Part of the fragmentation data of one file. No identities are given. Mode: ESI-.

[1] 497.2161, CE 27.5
<72.9915, 56>
<101.0222, 13>
<266.9533, 11>
<270.8038, 11>
<416.7397, 13>
<461.2397, 21>
<497.2162, 999>

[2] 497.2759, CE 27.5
<55.0174, 18>
<59.0125, 113>
<61.9869, 20>
<71.0125, 68>
<73.0281, 30>
<83.0124, 31>
<85.0282, 48>
<87.0072, 11>
<96.9586, 12>
<101.0231, 60>
<111.0072, 14>
<113.0230, 21>
<171.9825, 14>
<289.2175, 49>
<291.2332, 254>
<415.2491, 12>
<453.2844, 27>
<497.2758, 999>

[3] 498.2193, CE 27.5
<61.9869, 999>
<435.2238, 56>

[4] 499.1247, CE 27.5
<81.0332, 66>
<90.9846, 36>
<93.0331, 41>
<108.0203, 345>
<109.0285, 34>
<123.0077, 39>
<123.0438, 141>
<125.0231, 99>
<137.0231, 44>
<151.0026, 253>
<152.0104, 907>
<167.0340, 999>
<331.0827, 378>
<455.1340, 71>
<499.1241, 187>

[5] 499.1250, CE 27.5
<81.0331, 61>
<90.9844, 36>
<93.0332, 53>
<108.0203, 395>
<109.0282, 46>
<123.0074, 35>
<123.0439, 162>
<125.0231, 95>
<137.0231, 62>
<151.0025, 245>
<152.0104, 894>
<153.0182, 54>
<167.0340, 999>
<331.0823, 400>
<455.1364, 69>
<499.1243, 222>

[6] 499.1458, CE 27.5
<67.0175, 32>
<71.0124, 33>
<73.0281, 36>
<93.0331, 302>
<111.0438, 69>
<119.0489, 629>
<137.0231, 68>
<155.0338, 51>
<163.0390, 956>
<173.0446, 999>
<325.0929, 90>
<499.1458, 166>

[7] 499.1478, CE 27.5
<59.0124, 128>
<78.9576, 41>
<96.9587, 999>

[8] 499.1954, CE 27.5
<59.0124, 156>
<71.0124, 91>
<74.9893, 71>
<76.9850, 75>
<89.0230, 121>
<96.9588, 253>
<101.0232, 56>
<109.0283, 74>
<123.0441, 72>
<125.0231, 82>
<136.9899, 67>
<149.0443, 94>
<153.0182, 64>
<167.0342, 180>
<305.0668, 139>
<359.2069, 58>
<463.2197, 530>
<499.1964, 999>

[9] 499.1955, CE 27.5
<59.0124, 122>
<71.0124, 161>
<73.0280, 32>
<85.0283, 48>
<89.0230, 102>
<96.9586, 95>
<101.0229, 113>
<109.0285, 32>
<113.0234, 57>
<119.0335, 36>
<161.0450, 74>
<165.0546, 36>
<195.1381, 26>
<331.1777, 56>
<437.0532, 29>
<463.2187, 773>
<464.2245, 25>
<499.1970, 999>

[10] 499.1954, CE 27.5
<59.0124, 156>
<71.0124, 91>
<74.9893, 71>
<76.9850, 75>
<89.0230, 121>
<96.9588, 253>
<101.0232, 56>
<109.0283, 74>
<123.0441, 72>
<125.0231, 82>
<136.9899, 67>
<149.0443, 94>
<153.0182, 64>
<167.0342, 180>
<305.0668, 139>
<359.2069, 58>
<463.2197, 530>
<499.1964, 999>

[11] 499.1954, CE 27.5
<59.0124, 156>
<71.0124, 91>
<74.9893, 71>
<76.9850, 75>
<89.0230, 121>
<96.9588, 253>
<101.0232, 56>
<109.0283, 74>
<123.0441, 72>
<125.0231, 82>
<136.9899, 67>
<149.0443, 94>
<153.0182, 64>
<167.0342, 180>
<305.0668, 139>
<359.2069, 58>
<463.2197, 530>
<499.1964, 999>

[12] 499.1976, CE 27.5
<59.0124, 999>
<134.0359, 40>
<161.0234, 38>
<193.0499, 393>

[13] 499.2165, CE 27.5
<59.0124, 994>
<71.0124, 440>
<80.9154, 173>
<85.0281, 187>
<89.0230, 367>
<96.9587, 528>
<101.0230, 369>
<113.0231, 235>
<115.0387, 694>
<123.0051, 259>
<153.1273, 167>
<193.1591, 238>
<237.1491, 227>
<255.1599, 159>
<259.1310, 266>
<417.2134, 357>
<439.1934, 999>
<483.1847, 171>

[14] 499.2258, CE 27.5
<61.9869, 127>
<71.0530, 130>
<325.1860, 249>
<330.8733, 137>
<360.1725, 207>
<363.1624, 222>
<364.1673, 384>
<365.1740, 206>
<379.1943, 294>
<428.7261, 164>
<463.2472, 999>

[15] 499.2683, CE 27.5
<61.9870, 72>
<80.9154, 55>
<117.0333, 202>
<118.0417, 33>
<119.0489, 271>
<121.0283, 73>
<145.0284, 490>
<162.0316, 31>
<163.0390, 130>
<417.2648, 999>
<418.2684, 51>

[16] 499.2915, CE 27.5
<59.0124, 287>
<61.9869, 81>
<71.0124, 182>
<73.0280, 134>
<82.9527, 210>
<89.0227, 68>
<101.0231, 95>
<113.0230, 133>
<119.0489, 53>
<145.0284, 104>
<146.0316, 55>
<273.2230, 146>
<277.2174, 999>
<291.2332, 749>
<301.2179, 86>
<319.2279, 209>
<417.2559, 190>
<445.2590, 86>

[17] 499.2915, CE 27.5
<59.0124, 280>
<71.0124, 207>
<73.0281, 139>
<82.9527, 36>
<85.0280, 33>
<89.0230, 55>
<101.0231, 78>
<113.0230, 110>
<139.0753, 33>
<273.2229, 107>
<277.2174, 999>
<291.2332, 767>
<301.2176, 102>
<319.2281, 210>
<331.2274, 35>
<349.2363, 38>
<417.2572, 56>

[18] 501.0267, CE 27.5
<59.0124, 705>
<174.9916, 233>
<201.0248, 338>
<217.0025, 999>
<276.9814, 39>
<359.0149, 618>

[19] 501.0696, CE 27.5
<71.0124, 106>
<72.9917, 123>
<99.0074, 80>
<112.9868, 84>
<115.0023, 114>
<147.0442, 132>
<165.0545, 85>
<168.9938, 59>
<179.0341, 53>
<191.0513, 48>
<193.0496, 41>
<204.9981, 77>
<219.0304, 60>
<230.9951, 68>
<281.0477, 233>
<316.9948, 41>
<469.0402, 68>
<501.0697, 999>

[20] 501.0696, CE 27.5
<71.0124, 87>
<72.9917, 112>
<87.0072, 34>
<99.0073, 74>
<112.9868, 68>
<115.0024, 103>
<147.0441, 114>
<165.0544, 60>
<168.9935, 58>
<179.0346, 66>
<191.0523, 33>
<204.9985, 81>
<219.0295, 63>
<230.9953, 61>
<263.0200, 48>
<281.0475, 228>
<469.0435, 58>
<501.0702, 999>

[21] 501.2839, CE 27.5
<80.9153, 39>
<117.0333, 140>
<118.0412, 33>
<119.0490, 235>
<121.0282, 65>
<145.0284, 369>
<162.0314, 31>
<163.0391, 115>
<419.2808, 999>

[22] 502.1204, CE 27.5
<61.9869, 999>
<72.9917, 35>
<113.0230, 34>
<125.0231, 83>
<383.1349, 159>
<439.1244, 63>

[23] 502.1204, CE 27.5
<61.9869, 999>

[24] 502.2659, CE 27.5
<61.9869, 999>

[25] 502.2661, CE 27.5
<61.9869, 999>

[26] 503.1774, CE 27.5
<59.0124, 999>
<71.0124, 664>
<85.0280, 207>
<89.0230, 979>
<96.9587, 647>
<101.0230, 398>
<113.0230, 374>
<119.0337, 443>
<128.0340, 275>
<135.0439, 262>
<143.0451, 200>
<151.0754, 628>
<161.0444, 191>
<179.0343, 225>
<179.0553, 827>
<195.0655, 254>
<306.0768, 346>
<503.1790, 619>

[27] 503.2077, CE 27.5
<78.9576, 90>
<291.0679, 36>
<295.0967, 63>
<351.1246, 31>
<419.1878, 39>
<459.2180, 44>
<475.2130, 999>
<476.2184, 49>
<503.2082, 210>

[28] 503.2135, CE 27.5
<59.0124, 999>
<71.0124, 244>
<71.0488, 124>
<73.0280, 333>
<81.0332, 60>
<83.0124, 109>
<85.0280, 67>
<89.0230, 122>
<97.0280, 54>
<101.0230, 301>
<113.0230, 118>
<115.0387, 546>
<161.0447, 72>
<193.1590, 200>
<237.1493, 237>
<255.1599, 98>
<399.2022, 84>
<417.2122, 69>

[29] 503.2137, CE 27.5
<59.0124, 999>
<71.0124, 240>
<71.0488, 92>
<73.0281, 387>
<81.0332, 60>
<83.0124, 93>
<85.0280, 73>
<89.0229, 126>
<101.0230, 318>
<113.0231, 123>
<115.0387, 449>
<161.0445, 95>
<193.1590, 180>
<237.1493, 182>
<255.1603, 114>
<399.2027, 169>
<417.2140, 94>
<459.2249, 106>

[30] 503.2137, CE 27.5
<59.0124, 999>
<71.0124, 424>
<85.0281, 59>
<89.0230, 727>
<101.0230, 244>
<113.0230, 223>
<119.0337, 313>
<131.0337, 32>
<143.0340, 72>
<149.0444, 33>
<161.0445, 92>
<179.0553, 333>
<443.1923, 224>

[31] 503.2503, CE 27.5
<59.0124, 999>
<71.0124, 426>
<73.0281, 174>
<83.0124, 73>
<85.0281, 242>
<87.0073, 43>
<89.0230, 130>
<95.0125, 35>
<99.0074, 85>
<101.0230, 293>
<113.0231, 221>
<119.0338, 35>
<143.0345, 33>
<159.0291, 45>
<161.0445, 213>
<315.1816, 247>
<461.2397, 957>
<503.2501, 187>

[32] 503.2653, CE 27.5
<61.9869, 36>
<81.0332, 22>
<93.0331, 33>
<108.0204, 270>
<109.0282, 438>
<111.0075, 23>
<125.0234, 19>
<151.0026, 85>
<152.0105, 500>
<153.0182, 386>
<165.0182, 28>
<255.1610, 61>
<279.2338, 29>
<333.2439, 53>
<349.2367, 19>
<441.2637, 33>
<459.2779, 34>
<503.2655, 999>

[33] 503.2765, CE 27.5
<59.0124, 58>
<61.9869, 87>
<66.0335, 128>
<82.0284, 318>
<110.0234, 999>
<111.0187, 78>
<122.0235, 92>
<140.0340, 110>
<153.0299, 94>
<164.0343, 69>
<182.0452, 82>
<277.2168, 164>
<279.2335, 57>
<280.2367, 59>
<383.2083, 67>
<460.2722, 105>
<467.1291, 88>
<503.2764, 234>

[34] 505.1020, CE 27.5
<78.9576, 45>
<96.9587, 999>

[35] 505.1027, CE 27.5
<96.9587, 999>

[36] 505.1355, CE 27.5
<61.9869, 319>
<67.0175, 56>
<81.0331, 165>
<93.0332, 209>
<107.0125, 91>
<108.0204, 88>
<109.0281, 136>
<111.0439, 56>
<123.0074, 84>
<125.0231, 231>
<151.0026, 999>
<152.0105, 274>
<153.0182, 149>
<173.0446, 571>
<191.0554, 154>
<301.0718, 69>
<331.0824, 207>
<505.1353, 123>

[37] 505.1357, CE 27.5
<59.0124, 64>
<67.0175, 45>
<71.0124, 81>
<73.0281, 42>
<81.0332, 55>
<93.0332, 301>
<109.0281, 68>
<111.0437, 48>
<125.0231, 53>
<137.0232, 50>
<151.0026, 287>
<152.0105, 84>
<153.0182, 81>
<155.0339, 46>
<173.0446, 999>
<331.0826, 130>
<445.2081, 125>
<505.1345, 37>

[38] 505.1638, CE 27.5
<85.0281, 32>
<96.9590, 45>
<147.0442, 54>
<161.0597, 125>
<163.0759, 33>
<175.0395, 40>
<206.0582, 53>
<207.0658, 211>
<217.1230, 999>
<245.1172, 124>
<261.1135, 390>
<297.1488, 34>
<381.2083, 43>
<407.1861, 40>
<425.1960, 100>
<445.2068, 44>
<469.1887, 67>
<505.1619, 202>

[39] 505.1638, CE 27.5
<59.0123, 41>
<61.9869, 60>
<96.9588, 42>
<97.0282, 32>
<161.0600, 107>
<207.0655, 210>
<217.1230, 999>
<261.1132, 372>
<407.1849, 35>
<425.1972, 83>
<445.2088, 42>
<505.1603, 174>

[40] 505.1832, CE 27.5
<72.0077, 63>
<74.0233, 114>
<116.0492, 321>
<124.0153, 80>
<139.0389, 296>
<142.0651, 93>
<159.0918, 87>
<203.0820, 999>

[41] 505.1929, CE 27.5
<59.0124, 999>
<69.0331, 60>
<71.0124, 467>
<73.0281, 221>
<85.0281, 191>
<89.0230, 334>
<97.0280, 98>
<101.0230, 402>
<103.0387, 312>
<119.0336, 147>
<122.0361, 281>
<125.0231, 354>
<137.0596, 351>
<143.0338, 54>
<163.0602, 373>
<247.0820, 97>
<283.1551, 151>
<307.1036, 408>

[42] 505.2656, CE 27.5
<59.0124, 392>
<61.9870, 28>
<71.0125, 101>
<72.8984, 24>
<72.9919, 34>
<73.0282, 56>
<82.9527, 54>
<83.0125, 25>
<85.0282, 50>
<89.0233, 34>
<101.0233, 102>
<113.0231, 45>
<284.0335, 30>
<445.1989, 29>
<445.2523, 33>
<461.2423, 27>
<463.2539, 146>
<505.2659, 999>

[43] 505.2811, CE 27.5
<117.0333, 224>
<119.0489, 365>
<121.0282, 36>
<145.0283, 999>
<163.0390, 243>
<285.2072, 81>
<413.2336, 143>
<431.2441, 154>
<505.2810, 669>

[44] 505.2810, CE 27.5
<117.0333, 210>
<119.0489, 373>
<121.0282, 31>
<145.0283, 999>
<163.0391, 254>
<285.2072, 91>
<413.2335, 149>
<431.2440, 164>
<505.2810, 775>

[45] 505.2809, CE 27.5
<117.0332, 227>
<119.0489, 347>
<121.0282, 38>
<145.0283, 999>
<163.0391, 236>
<285.2072, 91>
<413.2337, 160>
<431.2441, 176>
<505.2809, 754>

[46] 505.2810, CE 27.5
<117.0333, 205>
<119.0489, 395>
<121.0277, 31>
<145.0284, 999>
<163.0391, 288>
<285.2073, 89>
<413.2336, 133>
<431.2441, 191>
<505.2810, 804>

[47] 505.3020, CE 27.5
<59.0124, 89>
<101.0229, 35>
<143.0703, 38>
<253.0930, 243>
<269.2122, 999>
<447.1378, 41>

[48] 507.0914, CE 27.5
<59.0124, 47>
<82.9527, 999>
<465.2704, 31>

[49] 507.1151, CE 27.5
<59.0125, 84>
<96.9586, 205>
<109.0281, 77>
<121.0282, 65>
<147.0441, 133>
<149.0234, 100>
<165.0546, 94>
<230.0218, 61>
<258.0167, 110>
<269.0818, 70>
<286.0122, 301>
<301.0355, 176>
<314.0078, 59>
<329.0304, 999>
<344.0537, 107>
<345.1337, 82>
<463.1032, 73>
<507.1116, 928>

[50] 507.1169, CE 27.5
<57.0332, 106>
<59.0124, 73>
<96.9587, 176>
<99.0437, 115>
<101.0231, 49>
<109.0281, 31>
<147.0440, 50>
<161.0442, 63>
<230.0214, 48>
<258.0169, 69>
<286.0120, 201>
<301.0357, 126>
<314.0073, 40>
<329.0304, 707>
<344.0535, 79>
<345.1336, 45>
<363.0760, 60>
<507.1147, 999>

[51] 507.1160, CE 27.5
<59.0124, 91>
<71.0125, 77>
<96.9588, 341>
<99.0437, 85>
<109.0283, 104>
<147.0440, 179>
<149.0232, 113>
<165.0545, 101>
<230.0221, 70>
<258.0174, 101>
<269.0812, 76>
<286.0123, 233>
<301.0355, 152>
<329.0305, 898>
<330.0363, 74>
<344.0546, 111>
<463.1052, 87>
<507.1108, 999>

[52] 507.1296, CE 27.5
<59.0124, 209>
<71.0124, 144>
<89.0229, 220>
<101.0230, 126>
<134.0360, 106>
<135.0439, 135>
<179.0341, 97>
<269.0456, 106>
<270.0533, 143>
<282.0533, 145>
<283.0610, 95>
<297.0767, 261>
<298.0484, 162>
<313.0718, 237>
<315.1813, 109>
<385.1291, 102>
<447.2241, 417>
<507.1296, 999>

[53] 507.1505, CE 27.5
<93.0331, 54>
<107.0489, 199>
<108.0203, 171>
<111.0439, 40>
<123.0438, 180>
<134.0363, 88>
<135.0439, 867>
<152.0104, 450>
<155.0340, 55>
<165.0547, 337>
<167.0340, 999>
<173.0445, 190>
<285.0777, 61>
<333.0979, 271>
<507.1534, 57>

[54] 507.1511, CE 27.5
<67.0175, 35>
<93.0331, 252>
<111.0438, 42>
<135.0439, 113>
<137.0233, 43>
<152.0104, 54>
<155.0339, 45>
<165.0546, 42>
<167.0340, 116>
<173.0446, 999>
<507.1490, 36>

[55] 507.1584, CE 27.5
<58.0284, 90>
<59.0124, 98>
<74.0233, 206>
<86.0232, 79>
<99.0550, 202>
<128.0340, 575>
<143.0450, 831>
<146.0451, 80>
<160.0062, 184>
<179.0451, 167>
<210.0877, 174>
<254.0780, 239>
<272.0890, 341>
<288.0658, 104>
<306.0766, 999>
<429.1814, 545>
<463.1699, 118>
<507.1649, 79>

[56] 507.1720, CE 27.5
<59.0124, 412>
<61.9869, 50>
<71.0124, 238>
<73.0280, 136>
<83.0125, 53>
<85.0280, 63>
<87.0073, 54>
<89.0230, 238>
<101.0230, 402>
<113.0231, 137>
<119.0336, 124>
<121.0646, 123>
<125.0230, 46>
<161.0446, 162>
<165.0545, 107>
<179.0553, 82>
<221.0665, 73>
<507.1717, 999>

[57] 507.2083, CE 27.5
<59.0124, 282>
<71.0124, 152>
<73.0281, 265>
<83.0125, 34>
<85.0281, 62>
<87.0073, 25>
<89.0230, 126>
<97.0281, 16>
<101.0230, 244>
<113.0230, 66>
<119.0337, 92>
<161.0445, 230>
<179.0554, 23>
<189.0757, 22>
<221.0672, 21>
<301.1656, 176>
<345.1561, 62>
<507.2084, 999>

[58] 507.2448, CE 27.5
<59.0124, 999>
<61.9869, 38>
<71.0123, 36>
<243.1598, 32>
<447.2237, 69>

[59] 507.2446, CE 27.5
<59.0124, 673>
<71.0124, 392>
<73.0280, 163>
<82.9528, 60>
<83.0123, 60>
<85.0281, 140>
<89.0230, 533>
<99.0073, 176>
<101.0230, 446>
<113.0230, 154>
<119.0338, 46>
<131.0337, 295>
<149.0444, 254>
<161.0445, 146>
<191.0555, 62>
<315.1816, 739>
<447.2237, 999>
<448.2279, 41>

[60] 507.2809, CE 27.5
<59.0124, 736>
<71.0124, 62>
<73.0281, 36>
<83.0124, 23>
<85.0281, 48>
<101.0231, 80>
<113.0230, 31>
<405.2500, 25>
<447.2642, 23>
<465.2710, 36>
<489.2714, 47>
<507.2811, 999>

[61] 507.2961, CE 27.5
<119.0489, 999>
<145.0283, 40>
<163.0390, 914>
<507.2964, 164>

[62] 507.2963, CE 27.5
<119.0489, 999>
<145.0283, 31>
<163.0390, 914>
<507.2962, 148>

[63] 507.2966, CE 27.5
<119.0489, 999>
<145.0284, 39>
<163.0390, 953>
<507.2954, 168>

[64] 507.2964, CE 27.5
<105.0331, 34>
<132.0204, 77>
<133.0283, 188>
<134.0362, 181>
<135.0439, 52>
<160.0156, 491>
<161.0234, 140>
<175.0392, 999>
<193.0500, 86>
<319.1549, 47>
<331.2492, 219>
<475.2697, 44>
<507.2966, 858>

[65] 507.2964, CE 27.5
<61.9869, 44>
<117.0332, 185>
<119.0489, 317>
<121.0284, 34>
<145.0283, 999>
<163.0390, 225>
<287.2230, 89>
<415.2493, 148>
<433.2593, 176>
<507.2962, 717>

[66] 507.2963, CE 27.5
<117.0333, 203>
<119.0489, 335>
<121.0281, 32>
<145.0283, 999>
<163.0391, 221>
<287.2228, 85>
<415.2492, 156>
<433.2597, 170>
<507.2964, 687>

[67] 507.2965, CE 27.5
<59.0123, 103>
<61.9869, 196>
<71.0123, 67>
<87.0072, 57>
<115.0024, 118>
<117.0334, 145>
<119.0489, 356>
<145.0284, 999>
<146.0318, 52>
<163.0391, 237>
<175.0238, 251>
<287.2238, 101>
<331.1918, 93>
<415.2484, 160>
<427.2122, 72>
<433.2592, 168>
<445.2250, 136>
<507.2957, 765>

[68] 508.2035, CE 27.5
<61.9869, 999>

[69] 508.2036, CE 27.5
<61.9869, 999>

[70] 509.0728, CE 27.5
<72.9917, 219>
<81.0332, 199>
<96.9587, 999>
<108.0203, 144>
<109.0281, 885>
<113.0231, 281>
<125.0231, 508>
<151.0026, 855>
<152.0107, 240>
<153.0183, 529>
<159.0439, 185>
<203.0344, 146>
<265.0508, 148>
<267.0663, 827>
<273.0401, 146>
<383.1353, 456>
<421.0927, 182>
<439.1252, 224>

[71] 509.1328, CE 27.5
<96.9586, 999>

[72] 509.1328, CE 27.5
<96.9586, 999>

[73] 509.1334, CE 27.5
<96.9587, 999>

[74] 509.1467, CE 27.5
<59.0125, 31>
<89.0230, 42>
<96.9587, 999>
<146.0362, 52>
<164.0470, 40>
<179.0702, 33>
<227.0346, 76>
<256.0378, 192>
<270.0534, 63>
<271.0614, 57>
<329.0670, 230>
<448.2272, 34>
<479.1364, 35>
<509.1455, 533>

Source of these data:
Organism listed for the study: Ginkgo biloba
MS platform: Q Exactive
Title: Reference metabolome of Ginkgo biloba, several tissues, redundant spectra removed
